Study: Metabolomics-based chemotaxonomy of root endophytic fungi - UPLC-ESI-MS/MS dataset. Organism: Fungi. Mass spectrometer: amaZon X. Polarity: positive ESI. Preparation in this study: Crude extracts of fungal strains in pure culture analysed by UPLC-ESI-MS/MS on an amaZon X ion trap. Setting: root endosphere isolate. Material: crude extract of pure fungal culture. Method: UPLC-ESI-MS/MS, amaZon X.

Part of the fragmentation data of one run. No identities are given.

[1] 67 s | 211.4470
    m/z (Th)    Rel. Int.
    114.1257          237
    164.9590          228
    165.1838          240
    166.1452          178
    174.0179           65
    183.1324          116
    191.0312          130
    191.9468          178
    193.0610          999
    209.8654          284

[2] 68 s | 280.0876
    m/z (Th)    Rel. Int.
    120.0529           26
    122.9515           30
    147.9657           58
    149.9877           56
    151.1147           26
    152.9977          121
    154.0387           29
    180.0097          999
    180.8997           35
    182.0218          142
    230.0708           30
    235.0100           26
    248.0803           29
    252.1529           28
    261.0573           62
    261.2644           25
    261.9814           56
    263.1290           66

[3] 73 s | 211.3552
    m/z (Th)    Rel. Int.
    102.9591          422
    133.0845          366
    137.0414          896
    138.0631          299
    154.9949          197
    155.1749          474
    162.9751          616
    165.9873           41
    174.9904          292
    181.0138          191
    183.0654          469
    183.2137          256
    183.8025          299
    190.9743          999
    191.8474          673
    192.0837          490
    193.1704          133
    194.0527          127

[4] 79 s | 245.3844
    m/z (Th)    Rel. Int.
    100.1112           35
    107.0531           29
    120.0701          999
    121.1068           35
    133.0534           29
    144.1784           51
    160.9909           30
    172.0845           37
    181.0836           42
    186.2093           46
    187.1157           48
    202.8347           34
    217.0425          220
    217.2427           76
    226.0328          150
    227.0066           77
    227.1824           37
    228.9568           42

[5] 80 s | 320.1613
    m/z (Th)    Rel. Int.
    133.0827           64
    161.9753          107
    165.0008           62
    180.9913          138
    189.9977          295
    190.9738           68
    201.0220           85
    218.0474           92
    251.9594           61
    271.9637           53
    290.0616          999
    290.9952          245
    297.1788           69
    297.7542           91
    300.2518           87
    301.0210          131
    303.0424           95
    304.1156           74

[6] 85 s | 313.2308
    m/z (Th)    Rel. Int.
    103.0292          258
    109.1419          492
    123.0191          176
    145.0544          154
    147.0698          154
    155.9908          428
    191.1001          172
    199.9037          610
    211.9576          300
    239.1156          360
    239.9158          236
    255.9417          999
    278.0531          200
    293.2969          281
    294.8037          245
    295.0882          264
    296.2878          223
    297.0108          406

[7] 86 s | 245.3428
    m/z (Th)    Rel. Int.
    120.0594          999
    127.1069           63
    132.1152           47
    133.0882          106
    147.1354          102
    163.0532           68
    180.8655           87
    185.1469           59
    187.9593           87
    188.9895           72
    193.9908           45
    200.0309          154
    215.0533           72
    216.0607          241
    217.1031          689
    225.1541           38
    226.0482           80
    227.0681           90

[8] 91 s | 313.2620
    m/z (Th)    Rel. Int.
    121.0133          150
    137.1007          194
    146.8108          150
    146.9659          124
    155.9605          193
    195.0694          154
    212.0120          194
    221.0879          196
    239.1570          178
    251.8344          215
    256.0309          999
    257.0600          455
    266.9955          220
    292.9604          154
    293.8041          177
    295.0852          189
    296.2155          159
    297.1115          188

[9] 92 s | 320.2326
    m/z (Th)    Rel. Int.
    162.0058          417
    163.1018           50
    181.0299           79
    190.0772          167
    191.8969           62
    226.9594           69
    244.0388           51
    272.0661           50
    275.0507          127
    287.9905           49
    290.0794          999
    291.1169          138
    297.7110          164
    298.9602           47
    300.1356           55
    300.9316          121
    302.2759           61
    303.1049           99

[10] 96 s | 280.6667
    m/z (Th)    Rel. Int.
    120.0770           52
    123.0517           32
    136.1270           24
    148.0901           63
    149.9984           52
    152.9887          115
    164.9403           45
    168.0260           28
    180.0085          999
    181.0148           88
    182.0225          109
    206.0656           23
    230.0755           53
    245.0434           31
    249.0837           67
    261.1508           32
    262.1367           44
    263.1524           99

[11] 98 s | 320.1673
    m/z (Th)    Rel. Int.
    162.0553          283
    181.0005          300
    181.9280           67
    190.0021          133
    211.9281           98
    228.9593           68
    271.0844           89
    271.9642           72
    283.1444          115
    286.9686          131
    287.9835          195
    288.9053          106
    290.0730          999
    291.1343          141
    298.3208           68
    300.0866          103
    301.0576          329
    302.0527          142

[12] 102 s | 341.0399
    m/z (Th)    Rel. Int.
    153.0531          129
    205.1176          153
    227.1387          135
    237.2421          126
    238.9854          217
    239.2553          133
    247.2089          156
    249.0737          162
    249.9290          159
    292.2156          190
    295.0313          371
    306.1079          171
    321.0872          309
    322.0990          999
    322.2735          230
    323.0881          260
    324.9800          189
    330.0223          123

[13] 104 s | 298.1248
    m/z (Th)    Rel. Int.
    152.9950           27
    180.0166          652
    181.0193           35
    182.0262           32
    252.0715           29
    258.8545           26
    263.1518           20
    279.0566           78
    280.0435          999
    281.0788           80

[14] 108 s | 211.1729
    m/z (Th)    Rel. Int.
    133.1429           89
    134.9854          205
    147.0515          140
    153.1147          268
    163.0528          726
    165.0250          680
    166.1445          290
    167.0249          911
    175.1748           41
    182.1160          240
    183.0603          910
    191.0521          436
    191.9644          366
    193.1070          770
    194.0354          999

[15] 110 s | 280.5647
    m/z (Th)    Rel. Int.
    119.9934           31
    137.0924           26
    152.0728           24
    153.0344           74
    153.9597           31
    161.0406           25
    165.0934           44
    180.0218          999
    181.0012          124
    181.9872           81
    217.0219           26
    245.2417           46
    249.0322           37
    252.9947           33
    261.1590           39
    262.0289           30
    263.1110          124
    265.0522           38

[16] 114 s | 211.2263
    m/z (Th)    Rel. Int.
    109.0524          436
    122.9594          410
    127.0412          257
    129.0213          115
    135.0532          421
    137.1442          178
    138.0786          707
    147.1420           70
    151.0849          184
    152.0538          175
    153.0841          149
    165.1465          168
    183.0237          999
    191.0470          835
    192.9233           53
    193.1476          895
    193.9279          214
    194.9896          194

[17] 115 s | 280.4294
    m/z (Th)    Rel. Int.
    119.9959           25
    125.0464           30
    131.1097           25
    133.1157           23
    147.1032           31
    149.0587           38
    150.0509           44
    152.9760           96
    180.0226          999
    180.9921           87
    181.9938          144
    188.0218           25
    230.1620           34
    236.9815           28
    249.0741           63
    252.0484           23
    261.1909           33
    263.1729          123

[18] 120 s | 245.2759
    m/z (Th)    Rel. Int.
    102.1049           94
    120.0756          999
    121.1243          102
    148.1468          122
    148.9889          119
    154.1156          104
    166.9592          108
    174.9907          145
    185.0233          175
    186.0932          110
    197.0526          139
    198.9976          117
    200.1172          135
    201.2405          259
    217.0513          808
    217.2779          106
    227.0842          316
    229.9594          129

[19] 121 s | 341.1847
    m/z (Th)    Rel. Int.
    109.0479          276
    199.1156          130
    220.0701           91
    242.0529           80
    247.2240          195
    249.0867          116
    260.9722          150
    267.1160          130
    285.2662          102
    295.0521          388
    296.0506          261
    307.0828          125
    312.8422           82
    322.0826          999
    322.2733          397
    323.1338          176
    325.1893          173
    327.1469           94

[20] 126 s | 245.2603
    m/z (Th)    Rel. Int.
    105.1158          139
    120.0583          999
    131.0412          114
    148.9593          133
    154.0845          166
    158.9592          151
    161.0483          165
    170.0219          135
    171.0841          172
    197.0222          147
    199.0220          120
    199.2137          155
    199.9910          163
    214.9285          173
    215.1546          120
    217.0229          866
    225.9698          403
    226.9688          199

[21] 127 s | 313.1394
    m/z (Th)    Rel. Int.
    109.0995          253
    146.9907          227
    155.9732          134
    172.0793          136
    175.0845          131
    193.1153          196
    194.9280          257
    199.9144          307
    235.0102          140
    239.1906          211
    239.7865          207
    255.9402          999
    267.1566          166
    279.2095          178
    280.0491          230
    293.1998          262
    295.0809          135
    297.0647          401

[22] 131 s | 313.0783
    m/z (Th)    Rel. Int.
    109.0853          289
    123.0873          461
    155.9962          542
    191.2091          386
    199.9131          836
    200.8365          249
    212.0278          254
    220.8665          364
    239.1334          363
    251.9191          272
    255.9616          999
    256.0792          248
    268.0040          325
    278.2649          285
    283.0335          323
    294.9715          339
    295.3057          274
    295.9478          395

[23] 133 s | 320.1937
    m/z (Th)    Rel. Int.
    151.0524           89
    161.9975          187
    165.0168           82
    169.0669           73
    181.1024           81
    189.0376           60
    190.9975           63
    192.0121          141
    250.9869          163
    259.0333           68
    259.9904          127
    263.1525          114
    282.8618           80
    289.0499           65
    290.1046          999
    300.2084          167
    300.9863          194
    306.9282           85

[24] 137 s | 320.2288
    m/z (Th)    Rel. Int.
    150.0816           78
    161.9269          291
    165.0429           76
    181.1055          270
    190.0470          190
    209.0851          166
    217.8663           96
    236.9285           98
    251.1643           95
    262.9484          113
    272.1231          171
    274.9768          206
    290.0570          999
    291.1176          270
    297.7403          165
    300.0928          129
    302.1071          186
    305.0843           79

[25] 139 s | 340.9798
    m/z (Th)    Rel. Int.
    137.0111           82
    155.0617          107
    193.2362          102
    247.2219           93
    266.2719           83
    277.0626          136
    281.8752          122
    282.8996           87
    285.2190          141
    295.0753          191
    296.2678          127
    305.1693           95
    319.2721           86
    321.0293          294
    322.0983          999
    323.1030          279
    324.1650          128
    325.1467           93

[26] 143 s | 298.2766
    m/z (Th)    Rel. Int.
    148.0389           22
    153.0100           28
    180.0190          595
    180.9886           88
    181.9940           35
    251.9710           23
    263.0897           28
    263.2528           21
    278.9807           76
    279.2610          150
    280.0399          999
    281.0767          129

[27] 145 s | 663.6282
    m/z (Th)    Rel. Int.
    320.0218           58
    378.2098           82
    456.0482           63
    495.1863          233
    496.0202          117
    496.2507           91
    497.1786           59
    550.8971          149
    551.2261          847
    551.4124          103
    552.2283          230
    552.4226          117
    598.7961           66
    607.2700          999
    608.3076          315
    615.8793           72
    616.8767          107
    644.4016           82

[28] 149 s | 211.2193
    m/z (Th)    Rel. Int.
    123.1147           73
    125.0209           77
    133.0981          684
    134.9905          278
    138.1695          393
    155.1156          331
    183.0740          999
    191.8968          215
    193.1470          157
    194.0494           27

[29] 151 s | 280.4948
    m/z (Th)    Rel. Int.
    120.0076           34
    122.9482           23
    136.0059           28
    148.0481           48
    149.0212           29
    153.0324          122
    153.9776           52
    166.9916           38
    180.0315          999
    180.9994           75
    182.0585          103
    217.0093           26
    235.0919           24
    247.2447           31
    249.0021           44
    252.1242           67
    260.9649           73
    263.2508           88

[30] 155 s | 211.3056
    m/z (Th)    Rel. Int.
    132.8935           27
    155.0753          999
    166.0534          217
    166.9541           25
    183.0830           83
    190.9583           75
    191.8021           61
    193.0529          155
    194.0909          811
    196.1131           89

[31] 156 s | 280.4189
    m/z (Th)    Rel. Int.
    147.9965           46
    148.9827           29
    150.0264           36
    153.0228          115
    153.9998           35
    166.0081           31
    171.1040           34
    177.8972           36
    180.0190          999
    181.1050           84
    182.0468          127
    195.0655           37
    207.0017           63
    229.9926           28
    248.0663           57
    251.9770           28
    262.0496           38
    263.2060          110

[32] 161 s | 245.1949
    m/z (Th)    Rel. Int.
    120.0821          999
    125.0164           80
    129.0683          106
    135.1580          106
    136.0503           87
    167.0222           75
    173.1152           49
    182.9610          122
    189.1148           62
    193.1785           78
    199.0217           58
    209.0844          117
    215.1101          167
    217.0759          352
    217.2560           82
    225.0651           62
    226.0401          153
    227.2752           62

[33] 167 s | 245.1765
    m/z (Th)    Rel. Int.
    118.0216           93
    120.0741          999
    120.9091           60
    134.9281           83
    135.1550           60
    147.0216           76
    161.0837           95
    170.9478           93
    173.1230           48
    175.1462           94
    185.0006           96
    197.9910           46
    200.8657          229
    217.0790          645
    225.0021          171
    226.0899          203
    227.9594          109
    233.0218          141

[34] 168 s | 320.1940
    m/z (Th)    Rel. Int.
    107.8802          147
    160.0844          108
    162.0520          293
    180.9747          184
    189.9630           98
    192.0215           61
    200.0531           73
    251.2756          135
    257.8372           94
    258.9891           98
    260.8969           87
    272.0532           70
    273.0842           63
    285.0900          107
    290.0772          999
    291.0701          230
    297.7050           72
    301.9213          156

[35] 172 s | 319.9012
    m/z (Th)    Rel. Int.
    161.0879          101
    161.9706          248
    180.9499          187
    189.9847          110
    251.0398          107
    254.9908           80
    256.1780           89
    263.0516           82
    272.0409          142
    286.0845          117
    287.0618          213
    290.0529          999
    290.9806          148
    298.8657           80
    301.0466          110
    302.9280          117
    317.0644           93
    317.7404          100

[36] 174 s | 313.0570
    m/z (Th)    Rel. Int.
    109.1148          189
    121.1543          183
    133.1449          276
    155.9092          354
    176.9505          374
    199.9041          231
    209.1931          240
    211.9897          184
    216.0220          189
    254.0982          222
    255.9836          999
    257.0085          227
    269.0867          233
    277.2127          184
    295.3109          189
    296.2755          206
    296.6789          210
    297.0917          388

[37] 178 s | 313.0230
    m/z (Th)    Rel. Int.
    133.0482          277
    149.0538          174
    151.0372          430
    155.9536          404
    189.0843          190
    195.1131          181
    199.9816          495
    209.0529          186
    219.2257          209
    231.1156          194
    239.2095          193
    253.0168          187
    255.9687          999
    257.1735          417
    280.8030          187
    291.1098          183
    294.9536          164
    297.0806          314

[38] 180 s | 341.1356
    m/z (Th)    Rel. Int.
    123.0146           71
    191.0262          110
    194.8969           91
    209.0219           93
    249.0641          104
    265.0954           69
    277.0843          108
    278.8369           85
    283.3344          109
    294.8046           85
    295.0704          248
    306.1172           87
    311.0844          116
    321.2426           77
    322.0781          999
    323.1916           72
    325.3547          111
    331.6822          145

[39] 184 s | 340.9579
    m/z (Th)    Rel. Int.
    111.0530          151
    131.0219          134
    135.1732          117
    143.9593          173
    229.1765          227
    244.1473          146
    277.2950          168
    294.9459          116
    295.1708          160
    307.0836          123
    312.9979          196
    320.0530          126
    321.0568          130
    321.3984          192
    322.0874          999
    323.0348          266
    325.1473          233
    327.1156          131

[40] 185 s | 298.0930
    m/z (Th)    Rel. Int.
    147.9587           23
    180.0301          504
    181.0224           41
    241.9227           42
    252.1129           31
    278.7772           27
    279.1388          102
    279.3415           45
    280.0314          999
    280.9267           72
    281.1390           66

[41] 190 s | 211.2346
    m/z (Th)    Rel. Int.
    109.1105          135
    111.0534          120
    155.0564          584
    165.0525           53
    165.9269          165
    171.8640           98
    175.1151          123
    181.1300          999
    182.0522           66
    183.0682          329
    194.0261          183
    194.2441          249
    194.8342          496
    196.1158          176

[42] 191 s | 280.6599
    m/z (Th)    Rel. Int.
    120.0547           32
    147.9635           33
    151.0769           20
    152.9698          130
    163.9477           20
    179.9966          999
    181.1314           66
    181.9891          119
    201.8969           22
    218.9597           26
    232.1497           31
    245.1417           53
    248.0841           26
    262.9620           28
    263.1999           55

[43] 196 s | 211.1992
    m/z (Th)    Rel. Int.
    126.9899           67
    138.1471          375
    150.9591          338
    155.1033          999
    166.1420           44
    179.1946          464
    181.1257          721
    183.1805          642
    190.9351          523
    191.1144          808
    193.0791          821

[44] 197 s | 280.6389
    m/z (Th)    Rel. Int.
    114.9802           29
    121.1149           30
    123.0493           29
    125.1187           37
    148.0096           45
    149.1310           27
    153.0391          122
    164.9892           38
    180.0171          999
    181.0212          179
    182.0141          136
    216.2094           33
    231.1146           46
    236.9369           30
    243.0899           40
    249.0651           65
    261.0961           33
    263.1913          176

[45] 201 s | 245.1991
    m/z (Th)    Rel. Int.
    120.1024          999
    131.0408           84
    143.0525          119
    154.0518          142
    173.1353           75
    181.0201          197
    182.0842          127
    182.9605          158
    186.1984          105
    207.1781           85
    215.0561          100
    215.2115           78
    215.9647          203
    217.0070          655
    217.1745           83
    225.9042          168
    226.8022          272
    227.0464          262

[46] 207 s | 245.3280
    m/z (Th)    Rel. Int.
    103.0164          224
    120.1082          999
    146.9592          129
    169.0532          137
    181.1190          656
    182.0531          146
    187.9285          152
    198.9393          188
    202.8806           91
    204.0529          112
    210.8994          132
    215.0049          381
    216.2506          245
    217.0311          894
    226.0642          268
    227.0493          114
    228.1151          174
    242.8658          131

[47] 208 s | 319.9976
    m/z (Th)    Rel. Int.
    126.9982          123
    150.0588          140
    161.9385          183
    177.1641          133
    181.0257          306
    237.9912          128
    256.0053          252
    270.9908          130
    272.0300          295
    274.1866          999
    275.0847          238
    283.0447          208
    284.0866          134
    289.9939          808
    295.7754          160
    300.0834          223
    302.1134          137
    303.0613          225

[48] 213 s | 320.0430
    m/z (Th)    Rel. Int.
    160.0218           82
    161.0052           81
    161.9564          200
    166.8968           84
    177.0598          120
    181.0201          260
    181.9905           85
    190.0520          211
    244.9906           97
    252.1387           73
    261.0843           81
    267.0532          138
    273.0416           97
    274.0908          134
    290.0717          999
    301.0153          143
    303.0908           72
    305.2092           76

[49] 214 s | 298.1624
    m/z (Th)    Rel. Int.
    142.0656           29
    148.0227           40
    153.0510           38
    180.0244          396
    180.9834           66
    182.0080           21
    185.9766           21
    241.9312           22
    252.0716           22
    263.0999           25
    265.2131           24
    279.1487          145
    280.0453          999
    280.7450           25
    281.0540           52

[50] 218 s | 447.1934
    m/z (Th)    Rel. Int.
    149.0114          999
    261.0328          250
    279.0601          611
    280.9905          212
    297.2405          207
    307.1205          450
    335.0687          648
    362.0849          245
    374.3635          304
    375.2200          292
    390.1066          209
    391.2042          500
    409.2486          207
    424.4282          302
    427.8980          198
    429.2556          420
    429.9571          503
    431.1118          223

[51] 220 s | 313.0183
    m/z (Th)    Rel. Int.
    109.1136          255
    110.8413          273
    132.9839          188
    135.0516          267
    156.0170          489
    177.0686          191
    200.0249          444
    252.0956          254
    253.0096          195
    256.0120          999
    257.0576          362
    275.2559          194
    277.1140          228
    279.1779          194
    292.9918          209
    294.9856          603
    296.0842          341
    297.1367          260

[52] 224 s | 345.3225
    m/z (Th)    Rel. Int.
    169.0467          179
    169.9947           30
    313.0572          999
    314.0535          214
    327.0338           65

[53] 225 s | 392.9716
    m/z (Th)    Rel. Int.
    148.9699          321
    166.9687          292
    267.0491          500
    268.0570          999
    269.1359          321
    275.1467          264
    279.0768          444
    300.0679          678
    301.0941          624
    335.0471          872
    335.2553          661
    348.0449          266
    349.2337          335
    370.0122          269
    374.9976          771
    376.2419          490
    377.2836          320
    385.8345          513

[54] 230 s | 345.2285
    m/z (Th)    Rel. Int.
    161.0216           32
    169.0536           44
    197.0845           26
    245.9015           55
    246.0979           22
    279.9941           28
    300.2047           44
    311.0218           33
    312.0511           36
    312.3111           28
    313.0350          999
    314.0542          160
    325.2596           61
    327.0410          115
    327.2040           52
    328.0437           75
    342.6783           23

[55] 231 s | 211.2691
    m/z (Th)    Rel. Int.
    111.0843          273
    120.9588          350
    122.1469          151
    127.0130           48
    133.1399          970
    138.1588          263
    151.0219          358
    155.1462          659
    164.0531          106
    173.0398          369
    174.8048          825
    181.1783          318
    183.1786          656
    191.1469          999
    191.9343          398
    192.1652           44
    193.1154          155
    194.0689          214

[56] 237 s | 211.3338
    m/z (Th)    Rel. Int.
    114.1075          204
    134.1463          557
    175.0893          693
    181.0846          734
    183.2169          377
    191.0561          262
    191.7911           36
    193.0696          999
    193.9603          188

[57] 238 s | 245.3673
    m/z (Th)    Rel. Int.
    102.9907           51
    105.1366           56
    120.0554          999
    147.1469           81
    170.0216          172
    182.0529           96
    186.1623          206
    200.0776          134
    200.8835           63
    202.0528           36
    206.0219           74
    215.8155          127
    216.0912           88
    217.0245          816
    225.0253          226
    225.9875          318
    226.1071           59
    228.1470           65

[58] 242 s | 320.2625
    m/z (Th)    Rel. Int.
    161.1809           94
    161.9205          151
    171.0205          107
    180.9984           92
    186.1452          103
    190.0501          209
    196.9921          111
    257.0709          136
    259.0476          200
    263.1042          110
    272.0127          121
    273.1030          122
    275.0428          108
    290.0528          999
    291.0652          216
    301.0131          132
    302.0551          101
    303.0266          605

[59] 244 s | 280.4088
    m/z (Th)    Rel. Int.
    119.0645           36
    122.9801           35
    153.0268          139
    180.0186          999
    180.1739           81
    181.0927          105
    182.0278          116
    207.0530           42
    219.9909           32
    225.0275           38
    230.0708           46
    236.8365           35
    238.2131           39
    245.1332           40
    252.0775           42
    261.1004          120
    262.1119           46
    263.1623           81

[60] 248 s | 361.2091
    m/z (Th)    Rel. Int.
    164.1469          142
    195.0840          110
    219.0126           99
    253.0952          168
    289.0229          210
    294.9594          105
    295.9905           98
    314.9692          153
    317.0137          150
    320.9925          109
    324.0219          126
    324.9424          134
    341.2687          999
    342.1875          286
    342.4125          103
    343.0670          655
    343.3761          103
    344.0098          102
